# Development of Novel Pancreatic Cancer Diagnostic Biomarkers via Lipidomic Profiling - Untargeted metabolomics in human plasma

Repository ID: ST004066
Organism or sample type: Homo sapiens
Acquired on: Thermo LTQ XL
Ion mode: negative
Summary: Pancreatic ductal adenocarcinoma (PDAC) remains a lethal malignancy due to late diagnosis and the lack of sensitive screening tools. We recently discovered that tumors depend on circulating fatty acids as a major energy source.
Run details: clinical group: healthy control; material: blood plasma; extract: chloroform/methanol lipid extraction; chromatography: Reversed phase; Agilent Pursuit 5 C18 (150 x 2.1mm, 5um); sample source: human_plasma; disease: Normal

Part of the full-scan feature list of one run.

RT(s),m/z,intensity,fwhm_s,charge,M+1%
283,328.3,6.4e4,3,-,-
284,301.2,1.1e5,3,-,-
285,255.2,5.0e5,4,1,17
285,285.2,6.2e4,6,-,-
286,181.0,2.9e5,13,-,-
286,316.9,9.0e4,12,-,-
286,325.3,8.2e4,5,-,-
286,249.0,2.4e5,13,-,-
288,317.2,2.0e5,6,-,-
288,383.3,1.3e5,8,-,-
289,281.2,3.1e6,4,1,18
289,113.0,1.5e6,13,-,-
289,327.3,5.6e5,4,-,-
289,331.3,3.4e5,3,-,-
289,341.3,2.8e5,13,-,-
289,355.3,2.8e5,13,-,-
289,369.3,2.3e5,12,-,-
289,563.5,1.7e5,3,-,-
289,493.3,1.2e5,3,-,-
289,139.0,1.0e5,12,-,-
289,365.2,1.0e5,3,-,-
289,367.3,9.4e4,9,-,-
289,381.3,8.4e4,10,-,-
290,297.2,1.7e5,3,-,-
290,344.3,1.1e5,2,-,-
291,397.4,7.9e4,4,-,-
292,393.3,2.0e5,4,-,-
292,334.3,1.8e5,4,-,-
294,229.2,6.9e4,4,-,-
294,257.2,5.9e4,2,-,-
295,187.1,9.3e4,11,-,-
295,201.1,6.8e4,4,-,-
295,145.1,6.0e4,2,-,-
298,377.3,2.5e6,6,1,22
298,387.3,1.2e6,5,1,23
298,379.3,8.2e5,6,1,19
299,404.3,3.8e5,6,1,23
299,564.3,6.2e5,5,1,36
299,346.2,6.0e5,5,1,17
305,169.0,4.5e4,11,-,-
308,139.0,4.3e4,6,-,-
308,187.1,1.1e5,7,-,-
309,658.5,5.9e4,3,-,-
309,215.2,5.4e4,12,-,-
311,173.1,2.1e5,15,-,-
311,145.1,8.7e4,13,-,-
311,201.1,8.5e4,14,-,-
311,159.1,7.7e4,12,-,-
311,229.2,7.2e4,14,-,-
312,187.1,1.2e5,3,-,-
312,91.0,7.9e4,17,-,-
312,213.0,7.1e4,406,-,-
312,243.2,6.2e4,14,-,-
312,250.1,5.9e4,11,-,-
312,131.1,5.4e4,7,-,-
314,491.3,7.9e4,3,-,-
315,341.3,8.2e4,18,-,-
317,283.3,7.4e5,5,1,19
317,329.3,1.8e5,5,-,-
317,369.3,1.7e5,16,1,38
317,383.4,1.6e5,13,-,-
317,355.3,1.5e5,12,-,-
317,397.4,1.5e5,13,-,-
317,393.2,1.1e5,5,-,-
317,327.3,6.5e4,24,-,-
317,381.3,6.4e4,6,-,-
317,181.0,6.2e4,4,-,-
317,395.4,5.6e4,5,-,-
317,425.4,4.9e4,3,-,-
318,367.2,2.7e5,7,-,-
319,411.4,1.1e5,13,-,-
319,309.3,1.0e5,3,-,-
319,285.2,7.1e4,25,-,-
320,353.3,1.5e5,6,-,-
320,313.3,6.0e4,19,-,-
321,257.2,8.3e4,25,-,-
321,243.2,8.2e4,10,-,-
321,271.2,8.1e4,15,-,-
321,299.3,7.4e4,15,-,-
321,293.2,6.8e4,23,-,-
322,173.1,1.8e5,4,-,-
322,187.1,1.1e5,6,-,-
322,229.2,9.4e4,6,-,-
322,201.1,9.4e4,5,-,-
322,215.2,6.7e4,7,-,-
322,145.1,6.4e4,3,-,-
322,159.1,5.9e4,5,-,-
325,117.0,9.2e4,14,-,-
326,405.3,7.2e4,7,-,-
328,433.3,4.9e4,4,-,-
328,139.0,9.2e4,16,-,-
328,419.3,5.2e4,4,-,-
329,605.4,4.7e4,3,-,-
329,447.4,4.0e4,3,-,-
329,885.5,1.2e5,11,1,51
329,165.0,7.0e4,10,-,-
331,861.5,4.6e4,8,-,-
332,193.0,3.3e4,7,-,-
339,91.0,7.7e4,11,-,-
339,138.0,3.0e4,4,-,-
341,313.3,2.8e4,14,-,-
343,425.4,3.3e4,12,-,-
344,327.3,3.0e4,7,-,-
345,173.1,1.6e5,38,-,-
345,187.1,9.8e4,27,-,-
345,201.1,7.1e4,38,-,-
345,159.1,6.0e4,67,-,-
345,243.2,5.3e4,31,-,-
345,169.0,4.6e4,708,-,-
345,355.3,3.6e4,6,-,-
346,229.2,6.3e4,41,-,-
346,299.3,4.0e4,31,-,-
349,145.1,6.2e4,68,-,-
350,131.1,3.7e4,61,-,-
352,157.0,2.9e4,12,-,-
356,181.0,8.8e4,28,-,-
356,249.0,6.3e4,19,-,-
356,729.6,4.5e4,6,-,-
357,113.0,5.8e5,46,-,-
357,103.0,5.9e4,12,-,-
357,130.0,4.2e4,12,-,-
357,699.6,3.4e4,3,-,-
361,719.5,1.6e5,6,1,42
363,653.6,8.1e4,7,1,43
363,643.6,4.5e4,4,-,-
363,397.4,2.6e4,7,-,-
368,745.5,2.0e5,7,1,44
376,249.0,6.9e4,16,-,-
376,187.1,6.9e4,10,-,-
376,103.0,4.6e4,17,-,-
376,130.0,3.8e4,14,-,-
376,157.0,3.6e4,19,-,-
376,271.2,2.4e4,21,-,-
376,285.2,2.3e4,17,-,-
376,299.3,2.0e4,5,-,-
381,187.1,5.7e4,5,-,-
382,733.5,7.6e4,7,1,43
386,187.1,5.8e4,12,-,-
387,800.5,4.1e4,5,-,-
387,219.0,2.6e4,17,-,-
390,250.1,9.5e4,58,-,-
390,138.0,3.6e4,50,-,-
390,129.0,3.5e4,10,-,-
390,111.0,2.3e4,4,-,-
390,239.1,2.2e4,13,-,-
391,155.0,5.9e4,15,-,-
391,103.0,2.8e4,4,-,-
393,824.5,1.2e5,8,1,49
396,181.0,2.5e4,6,-,-
398,800.5,2.1e4,3,-,-
400,737.5,1.6e4,6,-,-
400,747.6,2.9e5,9,1,44
403,215.2,7.4e3,3,-,-
409,850.6,1.0e5,9,1,47
413,103.0,5.0e4,20,-,-
413,773.6,1.8e4,5,-,-
414,776.5,2.0e4,5,-,-
416,582.5,4.0e4,7,1,36
417,826.6,1.1e5,8,1,47
428,802.6,1.5e5,13,1,45
429,243.2,1.0e4,5,-,-
430,163.0,9.8e3,5,-,-
432,129.0,4.3e4,34,-,-
432,251.1,1.5e4,30,-,-
435,138.0,2.4e4,8,-,-
437,219.0,2.0e4,4,-,-
437,193.0,2.2e4,3,-,-
439,187.1,3.7e4,23,-,-
439,293.2,2.7e4,7,-,-
440,127.0,3.9e4,12,-,-
441,141.0,4.1e4,11,-,-
441,285.2,2.7e4,15,-,-
441,215.2,2.5e4,12,-,-
441,722.5,1.5e5,6,1,45
441,495.3,4.4e4,10,-,-
441,395.4,4.1e4,10,-,-
441,469.3,3.7e4,9,-,-
441,299.3,3.6e4,14,-,-
441,409.4,3.3e4,11,-,-
441,423.4,3.2e4,10,-,-
445,828.6,6.5e4,19,1,47
446,748.5,6.3e4,7,1,48
449,113.0,1.8e6,9,-,-
449,130.0,6.7e4,6,-,-
449,181.0,5.7e4,7,-,-
449,381.4,3.6e4,11,-,-
449,139.0,3.5e4,8,-,-
449,243.2,3.1e4,21,-,-
449,157.0,5.8e4,5,-,-
449,229.2,3.5e4,23,-,-
449,257.2,3.3e4,19,-,-
449,271.2,3.1e4,17,-,-
449,215.2,2.6e4,12,-,-
450,293.2,2.4e4,7,-,-
451,201.1,3.7e4,29,-,-
451,193.0,2.9e4,3,-,-
451,219.0,2.5e4,7,-,-
456,812.6,2.8e4,6,-,-
458,775.6,1.0e5,7,1,42
459,115.1,1.4e4,18,-,-
461,778.6,2.4e4,6,-,-
461,878.6,3.6e4,8,1,51
469,804.6,1.4e5,11,1,45
470,163.0,1.0e4,5,-,-
476,103.0,5.4e4,22,-,-
479,854.6,6.9e4,10,1,50
479,243.2,1.3e4,6,-,-
482,215.2,1.6e4,12,-,-
482,251.1,1.4e4,10,-,-
483,127.0,1.4e4,8,-,-
485,129.0,4.7e4,39,-,-
486,250.1,9.3e4,68,-,-
487,111.0,2.3e4,45,-,-
488,830.6,1.2e5,17,1,46
499,219.0,2.4e4,50,-,-
499,157.0,2.3e4,11,-,-
500,249.0,3.3e4,10,-,-
502,271.2,1.8e4,14,-,-
504,159.1,4.1e4,24,-,-
504,750.5,3.0e4,7,-,-
504,131.1,2.9e4,53,-,-
504,117.1,2.0e4,5,-,-
505,239.1,2.1e4,65,-,-
510,856.6,6.7e4,12,1,48
510,129.0,2.5e4,10,-,-
511,138.0,2.9e4,114,-,-
511,111.0,2.2e4,7,-,-
512,145.1,4.8e4,53,-,-
516,293.2,1.8e4,4,-,-
520,271.2,2.0e4,13,-,-
521,173.1,1.0e5,49,-,-
521,181.0,7.8e4,17,-,-
521,249.0,6.9e4,14,-,-
521,187.1,5.3e4,48,-,-
521,157.0,2.9e4,19,-,-
521,215.2,2.8e4,46,-,-
521,243.2,2.6e4,49,-,-
521,257.2,2.4e4,34,-,-
521,316.9,2.3e4,5,-,-
522,130.0,3.2e4,14,-,-
522,175.0,2.5e4,13,-,-
523,103.0,4.1e4,17,-,-
525,113.0,5.4e5,32,-,-
531,803.6,6.9e4,11,1,50
534,829.6,3.6e4,23,1,55
539,111.0,2.6e4,23,-,-
540,239.1,1.9e4,17,-,-
541,832.6,4.8e4,15,-,-
543,129.0,2.3e4,23,-,-
543,833.6,2.2e4,12,-,-
546,856.7,3.0e4,15,-,-
550,855.7,6.4e4,15,-,-
552,638.6,2.2e4,6,-,-
553,219.0,1.7e4,7,-,-
559,229.2,3.8e4,64,-,-
560,201.1,4.3e4,64,-,-
560,243.2,3.0e4,49,-,-
560,293.2,2.3e4,11,-,-
561,271.2,2.3e4,11,-,-
563,187.1,5.4e4,11,-,-
563,139.0,2.4e4,14,-,-
567,238.9,2.6e4,14,-,-
570,690.6,2.3e4,5,-,-
575,257.2,2.3e4,53,-,-
580,187.1,5.1e4,10,-,-
580,139.0,2.4e4,49,-,-
580,293.2,2.3e4,10,-,-
581,215.2,3.1e4,66,-,-
584,187.1,4.7e4,6,-,-
594,187.1,5.3e4,28,-,-
594,157.0,4.0e4,61,-,-
601,243.1,2.0e4,5,-,-
609,181.0,1.4e5,60,-,-
609,249.0,1.4e5,58,-,-
609,130.0,1.0e5,39,-,-
609,316.9,5.4e4,35,-,-
609,175.0,4.2e4,58,-,-
609,238.9,3.3e4,36,-,-
609,138.0,2.6e4,13,-,-
609,243.2,2.4e4,12,-,-
610,113.0,7.8e5,64,-,-
610,103.0,9.1e4,55,-,-
610,105.0,3.0e4,52,-,-
620,857.7,8.4e4,18,-,-
621,831.7,4.8e4,18,1,55
621,91.0,3.3e4,30,-,-
621,111.0,1.9e4,17,-,-
622,858.7,4.2e4,21,1,32
636,215.2,2.8e4,19,-,-
636,257.2,2.2e4,12,-,-
641,243.2,2.3e4,15,-,-
647,666.6,5.1e4,13,-,-
649,692.6,5.9e4,13,1,46
649,656.6,2.4e4,5,-,-
650,682.6,3.4e4,9,-,-
660,243.2,2.2e4,6,-,-
665,105.0,3.9e4,32,-,-
665,157.0,3.4e4,142,-,-
665,139.0,2.7e4,23,-,-
665,170.9,2.6e4,22,-,-
675,215.2,2.6e4,50,-,-
677,257.2,2.2e4,15,-,-
682,243.2,2.3e4,25,-,-
682,293.2,2.1e4,10,-,-
685,845.7,2.5e4,10,-,-
694,159.1,3.4e4,53,-,-
708,680.6,4.2e4,10,-,-
709,670.6,3.7e4,8,-,-
713,306.9,3.3e4,37,-,-
714,242.9,3.9e4,85,-,-
714,170.9,3.6e4,53,-,-
715,316.9,7.9e4,52,-,-
715,139.0,3.0e4,55,-,-
719,130.0,1.2e5,55,-,-
719,103.0,1.4e5,52,-,-
719,238.9,6.3e4,52,-,-
719,105.0,4.7e4,53,-,-
748,159.1,3.6e4,20,-,-
749,859.7,3.9e4,14,-,-
749,201.1,3.7e4,142,-,-
749,138.0,2.7e4,20,-,-
749,215.2,2.6e4,30,-,-
751,243.2,2.5e4,14,-,-
753,257.2,2.5e4,25,-,-
769,159.1,2.4e4,6,-,-
776,684.6,5.4e4,12,-,-
779,694.6,7.1e4,12,1,43
779,306.9,2.8e4,45,-,-
784,147.0,2.5e4,18,-,-
802,157.0,2.5e4,51,-,-
802,159.1,2.6e4,12,-,-
816,159.1,2.3e4,21,-,-
834,119.9,3.2e4,36,-,-
841,229.2,2.6e4,13,-,-
851,201.1,2.9e4,99,-,-
852,229.2,2.5e4,8,-,-
857,384.9,3.0e4,10,-,-
864,62.0,4.0e4,6,-,-
864,139.0,2.9e4,105,-,-
865,130.9,2.9e4,50,-,-
870,229.2,2.4e4,11,-,-
876,384.9,2.5e4,4,-,-
887,62.0,3.6e4,6,-,-
900,157.0,2.6e4,8,-,-
911,201.1,2.2e4,4,-,-
914,130.9,2.9e4,4,-,-
914,157.0,2.8e4,22,-,-
915,145.1,2.3e4,7,-,-
924,62.0,4.3e4,6,-,-
929,119.9,3.6e4,94,-,-
952,229.2,2.5e4,24,-,-
963,145.1,2.8e4,81,-,-
970,201.1,2.7e4,86,-,-
971,384.9,2.9e4,23,-,-
986,384.9,2.6e4,20,-,-
996,229.2,2.3e4,17,-,-
1016,139.0,5.0e4,41,-,-
1021,228.9,2.5e4,4,-,-
1027,147.0,1.2e5,28,-,-
1028,119.9,7.5e4,24,-,-
1028,62.0,5.5e4,7,-,-
1028,130.9,3.9e4,100,-,-
1037,240.9,3.3e4,5,-,-
1042,306.9,7.0e4,27,-,-
1043,105.0,8.0e4,40,-,-
1043,170.9,6.0e4,64,-,-
1044,249.0,3.8e5,14,-,-
1044,316.9,1.9e5,12,-,-
1044,238.9,1.2e5,39,-,-
1044,384.9,6.8e4,12,-,-
1045,378.9,7.9e4,7,-,-
1046,362.9,9.1e4,9,-,-
1048,295.0,1.4e5,13,-,-
1048,227.0,3.4e5,12,-,-
1051,159.0,6.3e5,9,1,13
1051,91.0,2.7e5,16,-,-
1051,288.9,2.4e5,5,-,-
1051,148.9,1.5e5,7,-,-
1051,273.0,1.4e5,5,-,-
1051,304.9,1.2e5,6,-,-
1051,278.9,7.1e4,3,-,-
1051,216.9,1.0e5,12,-,-
1053,191.9,8.4e4,26,-,-
1054,166.9,6.5e4,11,-,-
1054,232.9,1.1e5,64,-,-
1057,300.9,5.4e4,2,-,-
1068,344.0,5.0e4,4,-,-
1072,316.9,6.3e4,20,-,-
1075,119.9,1.3e5,59,-,-
1075,205.0,6.3e4,19,-,-
1079,91.0,8.4e5,2,-,-
1079,147.0,1.7e5,54,-,-
1079,62.0,1.2e5,10,-,-
1092,205.0,5.9e4,5,-,-
1097,91.0,1.0e6,2,-,-
1103,91.0,7.5e5,2,-,-
1103,62.0,1.1e5,4,-,-
1103,89.0,1.0e5,3,-,-
1103,205.0,6.4e4,8,-,-
1108,91.0,1.3e6,2,-,-
1113,173.1,6.7e4,12,-,-
1113,205.0,5.6e4,4,-,-
1127,91.0,1.7e6,4,-,-
1127,119.9,9.0e4,8,-,-
1127,173.1,8.2e4,10,-,-
1127,62.0,8.0e4,7,-,-
1128,89.0,1.1e5,23,-,-
1151,91.0,1.0e6,5,-,-
1154,205.0,4.8e4,8,-,-
1169,91.0,1.7e6,5,-,-
1177,91.0,2.1e6,3,-,-
1179,205.0,6.0e4,5,-,-
1194,91.0,6.4e5,4,-,-
